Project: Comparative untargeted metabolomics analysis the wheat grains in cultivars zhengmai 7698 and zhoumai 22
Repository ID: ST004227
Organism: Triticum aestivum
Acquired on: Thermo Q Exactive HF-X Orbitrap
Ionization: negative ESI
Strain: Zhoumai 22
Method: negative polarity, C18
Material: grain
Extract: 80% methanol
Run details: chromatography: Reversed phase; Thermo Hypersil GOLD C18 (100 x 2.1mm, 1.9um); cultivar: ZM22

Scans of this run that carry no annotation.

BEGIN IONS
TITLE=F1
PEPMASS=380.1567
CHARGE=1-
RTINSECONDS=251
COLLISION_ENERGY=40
301.0103 100
300.9674 76
146.0822 36
77.8867 23
END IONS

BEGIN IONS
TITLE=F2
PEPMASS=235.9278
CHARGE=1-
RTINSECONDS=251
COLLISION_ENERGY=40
152.9973 100
132.9902 74
100.9350 60
109.0518 57
END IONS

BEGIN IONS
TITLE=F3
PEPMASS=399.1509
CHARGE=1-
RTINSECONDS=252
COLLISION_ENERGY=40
300.9885 100
237.1002 62
71.0132 40
59.0132 39
101.0242 38
161.0463 35
296.0646 33
345.9910 31
391.7924 30
END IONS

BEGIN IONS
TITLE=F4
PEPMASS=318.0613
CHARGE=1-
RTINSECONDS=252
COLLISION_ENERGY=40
220.0968 100
282.0841 41
150.0426 41
300.9969 32
148.8876 23
277.1269 22
245.8382 21
END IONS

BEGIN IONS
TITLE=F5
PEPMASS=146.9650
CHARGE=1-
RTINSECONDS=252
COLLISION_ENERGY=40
86.8374 100
75.2940 99
63.3706 90
63.8774 88
64.4614 85
59.1326 82
END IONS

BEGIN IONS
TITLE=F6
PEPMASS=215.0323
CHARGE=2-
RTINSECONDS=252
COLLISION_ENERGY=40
147.0674 100
126.9130 81
170.9040 81
300.9752 75
125.0610 40
186.9943 34
62.4238 34
196.9875 30
169.0514 28
59.0131 27
END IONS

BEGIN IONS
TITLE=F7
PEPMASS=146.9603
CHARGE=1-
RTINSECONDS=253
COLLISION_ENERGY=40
62.4821 100
115.2607 54
76.7284 46
73.8089 45
END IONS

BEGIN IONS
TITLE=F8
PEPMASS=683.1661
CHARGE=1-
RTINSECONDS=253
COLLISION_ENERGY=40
220.0495 100
683.1741 38
471.8463 25
207.0123 24
301.0055 24
301.9276 23
END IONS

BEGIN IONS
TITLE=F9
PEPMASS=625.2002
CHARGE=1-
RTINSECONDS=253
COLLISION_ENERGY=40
214.8549 100
301.0001 31
214.8806 18
102.0696 9
120.0402 8
END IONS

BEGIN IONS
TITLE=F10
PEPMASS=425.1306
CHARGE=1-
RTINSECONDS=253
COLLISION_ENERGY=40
425.1358 100
300.9911 82
163.9413 55
271.7237 50
END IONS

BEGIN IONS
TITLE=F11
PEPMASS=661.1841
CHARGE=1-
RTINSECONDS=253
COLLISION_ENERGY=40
661.1850 100
300.9995 37
75.0079 34
71.0131 33
113.0239 25
59.0129 25
85.0290 16
END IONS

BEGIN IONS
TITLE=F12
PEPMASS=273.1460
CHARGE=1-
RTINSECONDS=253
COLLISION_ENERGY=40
92.9951 100
204.8980 79
90.0209 76
209.0364 76
114.8916 74
77.8817 67
69.9576 64
END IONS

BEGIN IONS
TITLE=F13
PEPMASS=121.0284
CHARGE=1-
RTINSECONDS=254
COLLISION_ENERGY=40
121.0283 100
56.5761 8
61.9484 6
END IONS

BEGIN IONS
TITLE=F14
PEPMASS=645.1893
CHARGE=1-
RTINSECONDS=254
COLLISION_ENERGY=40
301.0046 100
292.9460 25
131.0895 21
321.3481 20
END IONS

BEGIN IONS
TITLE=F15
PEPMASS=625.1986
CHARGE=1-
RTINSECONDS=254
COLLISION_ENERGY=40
217.8935 100
300.9892 29
613.3429 16
272.8523 14
52.9783 12
END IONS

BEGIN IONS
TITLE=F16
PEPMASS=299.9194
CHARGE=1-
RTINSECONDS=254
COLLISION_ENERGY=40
215.0220 100
214.9959 70
187.9432 31
231.9337 17
81.9349 16
275.8727 14
65.0334 14
58.8939 13
END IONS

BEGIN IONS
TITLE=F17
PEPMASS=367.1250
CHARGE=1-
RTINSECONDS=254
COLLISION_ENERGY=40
215.0196 100
367.1288 93
300.9945 92
57.9428 62
158.9811 55
321.3845 55
67.0777 54
272.7265 52
END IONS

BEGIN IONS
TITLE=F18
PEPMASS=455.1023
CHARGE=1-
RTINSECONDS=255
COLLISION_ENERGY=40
300.9767 100
112.9859 99
245.7267 33
283.7517 32
END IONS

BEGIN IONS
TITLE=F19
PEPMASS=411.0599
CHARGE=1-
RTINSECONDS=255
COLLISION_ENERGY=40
217.9187 100
411.0660 54
301.0024 38
96.9595 36
223.0926 18
314.2182 18
159.9111 18
330.2847 17
79.0755 16
END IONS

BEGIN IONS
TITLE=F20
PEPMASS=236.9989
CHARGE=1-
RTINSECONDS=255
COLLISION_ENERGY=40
222.2291 100
104.9963 99
90.9457 81
END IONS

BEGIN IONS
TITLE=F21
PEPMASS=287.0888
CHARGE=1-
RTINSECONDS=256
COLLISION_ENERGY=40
241.0834 100
157.0776 49
218.9852 30
219.0789 22
END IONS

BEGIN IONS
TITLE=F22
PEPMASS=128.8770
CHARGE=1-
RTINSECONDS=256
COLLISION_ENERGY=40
65.9402 100
63.3158 100
93.0150 98
115.3795 95
116.2349 95
END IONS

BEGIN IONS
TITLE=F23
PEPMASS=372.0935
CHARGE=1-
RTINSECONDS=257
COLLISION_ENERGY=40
219.2185 100
372.0956 83
249.0645 65
122.0248 60
300.9911 33
75.0082 17
END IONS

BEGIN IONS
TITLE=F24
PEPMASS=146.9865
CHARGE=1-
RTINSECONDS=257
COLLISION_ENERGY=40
72.0259 100
73.0153 92
119.1569 85
75.9519 85
117.0770 83
52.9533 81
122.8673 81
94.9781 80
94.0464 79
86.9647 79
END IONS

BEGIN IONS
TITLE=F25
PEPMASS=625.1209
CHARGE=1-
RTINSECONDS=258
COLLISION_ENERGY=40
300.9781 100
301.0103 97
593.4775 95
182.9245 87
500.5156 80
END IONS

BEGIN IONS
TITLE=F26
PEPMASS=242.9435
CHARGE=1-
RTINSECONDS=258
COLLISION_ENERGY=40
174.9555 100
146.9603 66
118.9654 14
159.0539 3
66.9971 2
184.2167 2
END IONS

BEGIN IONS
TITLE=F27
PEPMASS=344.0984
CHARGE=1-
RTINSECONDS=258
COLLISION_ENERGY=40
300.9865 100
164.0364 22
186.1471 14
END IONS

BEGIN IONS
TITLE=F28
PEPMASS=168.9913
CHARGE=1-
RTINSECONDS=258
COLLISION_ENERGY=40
168.9913 100
124.9589 43
125.0244 36
97.0296 34
112.9561 31
140.9517 31
96.9607 30
148.9860 27
120.9908 23
140.9254 21
END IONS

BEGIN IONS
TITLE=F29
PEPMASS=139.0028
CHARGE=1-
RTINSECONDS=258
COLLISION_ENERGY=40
62.4050 100
51.4146 95
77.3725 93
112.8209 92
71.0620 90
END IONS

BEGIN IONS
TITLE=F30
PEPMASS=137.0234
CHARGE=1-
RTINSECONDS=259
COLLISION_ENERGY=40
65.4424 100
END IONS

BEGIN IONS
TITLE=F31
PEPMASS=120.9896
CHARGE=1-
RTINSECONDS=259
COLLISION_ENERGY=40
93.2908 100
60.9449 85
58.5130 78
78.6213 76
END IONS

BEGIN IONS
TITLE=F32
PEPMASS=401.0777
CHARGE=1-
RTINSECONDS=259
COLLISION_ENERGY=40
135.0316 100
300.9961 97
102.9856 39
96.0391 36
162.9373 31
81.0174 28
54.0223 27
END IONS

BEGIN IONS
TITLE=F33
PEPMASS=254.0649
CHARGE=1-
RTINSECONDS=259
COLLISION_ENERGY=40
218.9470 100
218.9738 63
254.0668 42
186.0778 38
END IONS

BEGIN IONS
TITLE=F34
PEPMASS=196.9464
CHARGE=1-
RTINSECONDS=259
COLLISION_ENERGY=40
140.9500 100
96.9601 78
112.9553 69
168.9468 66
182.0215 65
152.9515 56
151.0602 50
152.8955 48
124.9566 29
168.9632 29
END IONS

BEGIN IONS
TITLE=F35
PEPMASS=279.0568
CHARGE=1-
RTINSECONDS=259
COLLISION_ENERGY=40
221.5700 100
241.1606 44
54.1048 43
221.5931 42
72.9883 37
80.6483 36
174.5784 36
72.0172 34
85.6794 34
56.6471 34
END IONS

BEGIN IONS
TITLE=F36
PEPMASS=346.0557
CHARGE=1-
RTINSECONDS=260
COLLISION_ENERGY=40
346.0607 100
78.9588 86
300.9921 56
215.2391 37
111.8989 31
END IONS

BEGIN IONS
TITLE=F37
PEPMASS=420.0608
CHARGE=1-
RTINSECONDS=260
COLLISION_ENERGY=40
420.0610 100
96.9589 82
216.7505 60
300.9996 21
241.0035 14
247.2984 10
295.9258 10
151.0718 9
END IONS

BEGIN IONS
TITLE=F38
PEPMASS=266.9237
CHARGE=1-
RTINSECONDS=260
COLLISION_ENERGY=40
219.9865 100
135.0319 58
151.0265 37
150.0423 35
198.9384 27
71.0132 24
151.0458 23
133.9127 18
240.2151 17
END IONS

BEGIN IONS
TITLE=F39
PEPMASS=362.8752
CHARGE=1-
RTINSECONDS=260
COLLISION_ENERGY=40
300.9862 100
158.9781 95
215.0770 86
215.0236 75
216.1797 70
215.0366 64
243.8435 61
75.9703 61
68.0278 54
END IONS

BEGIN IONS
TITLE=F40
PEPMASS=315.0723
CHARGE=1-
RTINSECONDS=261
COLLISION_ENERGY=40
315.0721 100
108.0206 64
152.0104 44
153.0206 28
109.0301 20
301.0036 10
300.9715 9
126.0600 7
62.0741 7
231.9352 7
END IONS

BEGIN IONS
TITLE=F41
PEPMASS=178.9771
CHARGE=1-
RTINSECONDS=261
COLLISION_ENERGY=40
134.9869 100
90.9969 38
178.9793 33
150.9531 12
59.0126 6
92.9947 5
89.0242 5
122.9594 4
71.0132 3
87.0084 2
END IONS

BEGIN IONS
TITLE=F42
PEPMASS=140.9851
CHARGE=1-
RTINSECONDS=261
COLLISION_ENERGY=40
62.4527 100
77.3277 50
100.1309 49
END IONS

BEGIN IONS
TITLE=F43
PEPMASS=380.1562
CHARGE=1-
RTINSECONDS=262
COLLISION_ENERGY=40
380.1610 100
146.0828 67
300.9966 65
146.0366 48
END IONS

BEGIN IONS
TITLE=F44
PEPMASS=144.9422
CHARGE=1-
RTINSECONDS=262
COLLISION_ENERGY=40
79.0768 100
114.9534 100
129.1277 91
64.0477 82
END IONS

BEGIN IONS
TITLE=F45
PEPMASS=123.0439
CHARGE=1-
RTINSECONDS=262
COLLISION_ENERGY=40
62.3911 100
109.3488 72
53.4013 67
80.5402 65
END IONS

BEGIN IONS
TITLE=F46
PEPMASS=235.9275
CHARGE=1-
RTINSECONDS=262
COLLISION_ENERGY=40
218.0222 100
218.0492 73
163.0552 20
93.1043 19
END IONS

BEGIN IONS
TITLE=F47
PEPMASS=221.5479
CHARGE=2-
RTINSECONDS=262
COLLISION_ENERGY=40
192.9284 100
174.9205 53
153.0180 44
92.9951 25
202.9153 24
206.0229 23
190.9998 22
193.9267 22
300.9908 21
101.0239 21
END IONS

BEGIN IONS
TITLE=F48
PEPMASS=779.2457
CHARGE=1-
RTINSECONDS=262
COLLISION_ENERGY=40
218.0389 100
301.0071 20
418.0530 18
300.9730 17
240.0684 14
56.0566 14
END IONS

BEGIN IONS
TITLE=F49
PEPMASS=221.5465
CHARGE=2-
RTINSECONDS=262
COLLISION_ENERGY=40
192.9281 100
174.9201 57
153.0174 33
218.0281 20
206.0220 19
176.9339 18
137.3169 15
223.3337 14
328.1412 14
243.2708 13
END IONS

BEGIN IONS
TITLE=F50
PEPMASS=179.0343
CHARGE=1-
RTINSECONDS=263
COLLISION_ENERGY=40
134.9870 100
90.9970 40
150.9533 16
179.0365 8
71.0126 5
92.9955 5
122.9595 5
59.0131 5
89.0240 4
87.0083 3
END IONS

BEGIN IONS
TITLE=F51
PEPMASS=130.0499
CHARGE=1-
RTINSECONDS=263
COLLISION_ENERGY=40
62.5080 100
117.8919 35
52.7753 33
END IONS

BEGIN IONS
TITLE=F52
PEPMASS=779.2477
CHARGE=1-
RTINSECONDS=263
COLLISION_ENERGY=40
301.0004 100
589.4896 74
102.0149 66
549.5153 64
74.0012 53
106.1037 52
END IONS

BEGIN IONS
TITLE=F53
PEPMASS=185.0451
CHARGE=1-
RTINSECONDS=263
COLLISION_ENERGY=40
156.8942 100
140.8989 87
156.9566 58
116.9286 49
140.9608 45
141.0923 40
121.0107 26
140.9439 24
144.9906 20
159.0007 16
END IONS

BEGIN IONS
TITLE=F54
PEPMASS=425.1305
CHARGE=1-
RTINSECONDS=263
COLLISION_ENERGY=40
425.1311 100
301.0043 24
64.0308 21
378.4109 21
152.9544 19
END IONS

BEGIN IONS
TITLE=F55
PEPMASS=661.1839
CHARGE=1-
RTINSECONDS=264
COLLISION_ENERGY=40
300.9956 100
231.0569 52
501.9069 50
80.8981 47
63.0897 42
214.8950 41
END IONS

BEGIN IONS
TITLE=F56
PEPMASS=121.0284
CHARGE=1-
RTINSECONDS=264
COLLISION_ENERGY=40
121.0285 100
62.4715 15
51.5260 6
83.9562 6
88.8929 5
END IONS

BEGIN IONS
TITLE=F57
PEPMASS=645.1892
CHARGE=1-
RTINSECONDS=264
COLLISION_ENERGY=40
216.3175 100
300.9758 26
62.3855 17
216.2922 16
159.0924 16
420.6168 14
101.7959 13
444.5555 12
305.9560 12
54.1800 11
END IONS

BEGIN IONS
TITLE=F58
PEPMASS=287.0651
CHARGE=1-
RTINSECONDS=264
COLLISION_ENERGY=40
215.9417 100
241.0865 45
157.0779 41
219.0806 28
218.9846 20
169.9151 14
202.7847 10
79.8921 10
END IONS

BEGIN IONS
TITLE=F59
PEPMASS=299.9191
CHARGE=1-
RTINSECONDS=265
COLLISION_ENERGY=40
187.9422 100
231.9345 73
85.1011 54
62.0181 49
END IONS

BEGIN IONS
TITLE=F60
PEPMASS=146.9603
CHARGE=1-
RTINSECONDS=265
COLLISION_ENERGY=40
100.6639 100
87.2414 95
52.5565 87
110.5679 85
END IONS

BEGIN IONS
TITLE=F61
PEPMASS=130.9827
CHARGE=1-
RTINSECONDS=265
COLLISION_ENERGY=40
62.4677 100
57.0733 71
62.4647 61
73.8483 61
77.1888 57
END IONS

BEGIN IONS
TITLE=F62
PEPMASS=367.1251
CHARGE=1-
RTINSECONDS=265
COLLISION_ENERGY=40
217.0931 100
300.9938 50
217.1183 43
367.1300 39
59.0131 23
199.1935 18
70.0608 18
89.9124 16
END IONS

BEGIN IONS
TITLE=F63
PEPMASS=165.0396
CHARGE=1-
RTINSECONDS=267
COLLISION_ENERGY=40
136.9313 100
96.9597 62
96.9692 60
78.9578 22
108.9364 11
165.0409 6
121.0296 6
137.0249 5
75.0081 5
93.0341 4
END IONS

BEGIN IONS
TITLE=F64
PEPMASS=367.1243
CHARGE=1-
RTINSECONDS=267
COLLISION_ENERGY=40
367.1289 100
214.9921 71
300.9797 51
91.0202 37
69.0036 36
158.9896 35
57.0827 35
87.8757 32
END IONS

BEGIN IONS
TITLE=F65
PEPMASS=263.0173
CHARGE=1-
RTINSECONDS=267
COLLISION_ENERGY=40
221.5752 100
221.5524 54
216.8350 48
263.0201 41
99.5642 36
98.5128 32
77.5270 31
END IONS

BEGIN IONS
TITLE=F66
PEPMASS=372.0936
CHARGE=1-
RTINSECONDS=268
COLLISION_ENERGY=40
372.0940 100
122.0234 78
249.0647 67
221.1741 64
277.2008 20
221.1526 19
300.9907 18
304.8340 16
310.3313 16
59.0131 15
END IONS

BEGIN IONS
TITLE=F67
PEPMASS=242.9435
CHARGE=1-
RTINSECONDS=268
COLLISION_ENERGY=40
174.9554 100
146.9603 75
118.9652 16
87.0079 3
END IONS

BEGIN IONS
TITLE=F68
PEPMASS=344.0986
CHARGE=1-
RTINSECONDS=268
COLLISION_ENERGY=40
59.0129 100
164.0365 98
71.0134 73
END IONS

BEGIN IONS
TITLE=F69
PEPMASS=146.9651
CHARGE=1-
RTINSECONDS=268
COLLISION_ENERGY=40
62.4898 100
70.2191 59
107.2158 52
END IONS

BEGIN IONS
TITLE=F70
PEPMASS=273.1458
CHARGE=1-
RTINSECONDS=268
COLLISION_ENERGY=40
217.2034 100
92.9955 16
103.9378 15
96.1182 13
64.9162 12
63.0118 12
END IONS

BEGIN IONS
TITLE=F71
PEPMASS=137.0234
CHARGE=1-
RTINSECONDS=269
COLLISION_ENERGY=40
62.4356 100
73.3118 49
END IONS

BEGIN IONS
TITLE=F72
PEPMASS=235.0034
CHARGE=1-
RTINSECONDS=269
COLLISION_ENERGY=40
166.9253 100
138.9288 69
148.0409 58
230.2151 46
128.9963 45
78.0518 42
170.9879 39
END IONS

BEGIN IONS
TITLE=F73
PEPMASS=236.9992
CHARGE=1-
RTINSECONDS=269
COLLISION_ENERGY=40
216.0524 100
152.9968 20
151.0404 12
90.9766 11
103.9202 11
191.9343 10
168.9135 9
169.0140 9
166.8202 9
END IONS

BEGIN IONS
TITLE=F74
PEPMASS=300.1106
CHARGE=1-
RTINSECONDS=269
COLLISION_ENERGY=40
218.0194 100
218.0450 68
300.1143 43
231.9339 40
241.2693 26
214.7534 25
187.9403 25
59.9929 21
END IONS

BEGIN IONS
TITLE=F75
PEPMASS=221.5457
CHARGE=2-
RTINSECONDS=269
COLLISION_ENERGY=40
216.3873 100
192.9288 89
174.9198 54
153.0179 38
301.0076 32
92.9953 31
206.0238 22
101.0240 18
103.9195 18
154.9938 16
END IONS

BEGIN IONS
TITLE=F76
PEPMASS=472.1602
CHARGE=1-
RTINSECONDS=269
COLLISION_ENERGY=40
214.8718 100
214.8982 52
300.9744 36
190.1867 14
END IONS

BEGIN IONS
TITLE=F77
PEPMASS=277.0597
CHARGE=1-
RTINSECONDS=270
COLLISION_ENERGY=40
216.0650 100
216.0383 60
62.3904 27
146.0912 17
END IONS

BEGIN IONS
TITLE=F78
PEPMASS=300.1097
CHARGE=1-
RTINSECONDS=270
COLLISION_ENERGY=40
214.0368 100
300.1130 17
231.9328 13
187.9429 10
159.0614 8
70.1022 6
END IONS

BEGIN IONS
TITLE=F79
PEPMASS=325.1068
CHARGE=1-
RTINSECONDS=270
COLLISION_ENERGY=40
325.1090 100
219.9939 45
219.9680 45
300.9889 34
124.0070 27
195.0466 24
106.8873 19
END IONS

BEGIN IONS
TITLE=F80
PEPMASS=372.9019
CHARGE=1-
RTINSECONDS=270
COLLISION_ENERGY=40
300.9989 100
249.0658 30
304.9182 24
174.9565 21
122.0243 21
69.0405 17
78.9581 17
END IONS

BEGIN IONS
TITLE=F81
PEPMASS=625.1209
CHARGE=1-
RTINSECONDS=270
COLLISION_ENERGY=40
217.0888 100
217.0618 94
300.9800 55
109.8449 29
END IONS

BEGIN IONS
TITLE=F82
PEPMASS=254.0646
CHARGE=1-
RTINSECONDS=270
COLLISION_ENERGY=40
217.0532 100
208.0617 87
54.9024 72
END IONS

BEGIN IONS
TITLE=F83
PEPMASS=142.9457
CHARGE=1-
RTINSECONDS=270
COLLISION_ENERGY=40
66.9905 100
87.3247 96
54.1009 78
END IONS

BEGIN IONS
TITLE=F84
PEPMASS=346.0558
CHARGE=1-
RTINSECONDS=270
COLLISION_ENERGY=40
300.9799 100
346.0561 88
78.9587 77
96.9693 24
134.0476 21
328.2939 17
END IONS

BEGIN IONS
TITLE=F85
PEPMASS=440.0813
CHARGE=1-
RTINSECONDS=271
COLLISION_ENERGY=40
214.2133 100
372.1003 87
214.1709 68
300.9989 53
392.7904 48
179.9007 43
198.8616 41
END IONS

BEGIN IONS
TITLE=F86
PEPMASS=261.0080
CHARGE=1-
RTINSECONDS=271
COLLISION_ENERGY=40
214.0849 100
261.0093 25
214.0594 19
181.0513 19
214.9277 11
119.0502 10
130.0461 9
51.9375 7
END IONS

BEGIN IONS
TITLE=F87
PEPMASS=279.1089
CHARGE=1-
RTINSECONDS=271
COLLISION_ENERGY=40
279.1095 100
128.0351 83
71.0129 72
106.9333 70
272.0896 63
57.9911 60
END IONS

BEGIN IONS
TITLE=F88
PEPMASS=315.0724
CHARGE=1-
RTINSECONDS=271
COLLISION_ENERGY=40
315.0724 100
108.0206 60
152.0106 54
153.0184 33
109.0284 29
301.0047 12
227.7547 5
91.0705 5
END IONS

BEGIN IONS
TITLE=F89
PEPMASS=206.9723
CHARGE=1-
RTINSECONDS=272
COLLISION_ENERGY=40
162.9820 100
118.9919 65
206.9720 39
161.0449 16
75.0028 14
92.9958 5
73.0290 5
94.9939 3
139.0017 3
162.9586 3
END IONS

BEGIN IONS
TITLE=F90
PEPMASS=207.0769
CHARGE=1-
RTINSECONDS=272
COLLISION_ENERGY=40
162.9819 100
118.9918 64
161.0447 18
207.0779 14
75.0019 14
92.9946 7
73.0288 4
103.9194 3
190.0509 3
139.0020 2
END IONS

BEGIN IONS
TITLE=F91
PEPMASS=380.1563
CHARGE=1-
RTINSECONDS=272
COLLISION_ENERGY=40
380.1577 100
146.0828 46
300.9818 38
252.0431 14
63.0667 13
275.8434 11
71.0130 11
202.1764 11
224.2783 11
END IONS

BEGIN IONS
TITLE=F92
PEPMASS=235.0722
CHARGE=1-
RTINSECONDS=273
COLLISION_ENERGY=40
235.0748 100
148.0409 60
166.9243 39
92.0499 31
216.9181 27
138.9288 25
97.1226 24
71.0130 23
151.0026 22
94.9281 22
END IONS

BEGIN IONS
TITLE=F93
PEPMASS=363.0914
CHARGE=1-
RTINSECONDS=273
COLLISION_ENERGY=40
216.1466 100
300.9911 38
295.1051 27
216.1721 21
158.9787 16
202.9310 16
65.9150 10
END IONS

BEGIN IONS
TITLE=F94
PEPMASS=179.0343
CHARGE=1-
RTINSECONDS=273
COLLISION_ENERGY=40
134.9868 100
90.9969 40
150.9531 23
179.0335 10
59.0125 8
92.9945 7
71.0132 5
122.9593 5
161.0457 4
89.0235 3
END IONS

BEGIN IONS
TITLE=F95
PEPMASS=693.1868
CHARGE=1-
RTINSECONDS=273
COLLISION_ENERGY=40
216.7627 100
300.9836 24
512.3370 15
487.1417 15
159.0498 15
END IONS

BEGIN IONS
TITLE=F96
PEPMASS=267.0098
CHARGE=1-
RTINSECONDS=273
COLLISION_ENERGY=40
151.0255 100
151.0458 91
150.0412 91
133.0164 36
108.0203 21
134.0188 18
159.0080 13
159.0238 13
62.0401 12
121.8339 11
END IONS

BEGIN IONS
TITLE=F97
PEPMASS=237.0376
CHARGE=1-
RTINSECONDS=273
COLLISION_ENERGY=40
151.0407 100
237.0409 50
132.9905 50
152.9975 48
173.0047 37
192.9430 33
207.0312 30
80.0440 27
END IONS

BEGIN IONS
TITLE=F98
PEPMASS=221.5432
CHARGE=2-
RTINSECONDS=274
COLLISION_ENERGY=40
192.9284 100
153.0165 99
174.9196 48
92.9953 30
206.0235 25
85.0286 24
103.9196 24
158.9240 23
152.9975 22
301.0038 22
END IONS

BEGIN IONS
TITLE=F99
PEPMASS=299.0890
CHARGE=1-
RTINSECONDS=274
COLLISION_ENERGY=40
215.8234 100
215.8499 75
299.0898 31
135.0311 29
96.9592 24
114.0553 19
211.1684 17
END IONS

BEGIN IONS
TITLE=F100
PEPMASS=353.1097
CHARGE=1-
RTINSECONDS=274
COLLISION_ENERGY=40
301.0060 100
353.1139 93
300.9700 80
59.0128 49
191.0840 46
148.9492 41
101.9455 40
59.8966 39
66.9859 38
50.9716 34
END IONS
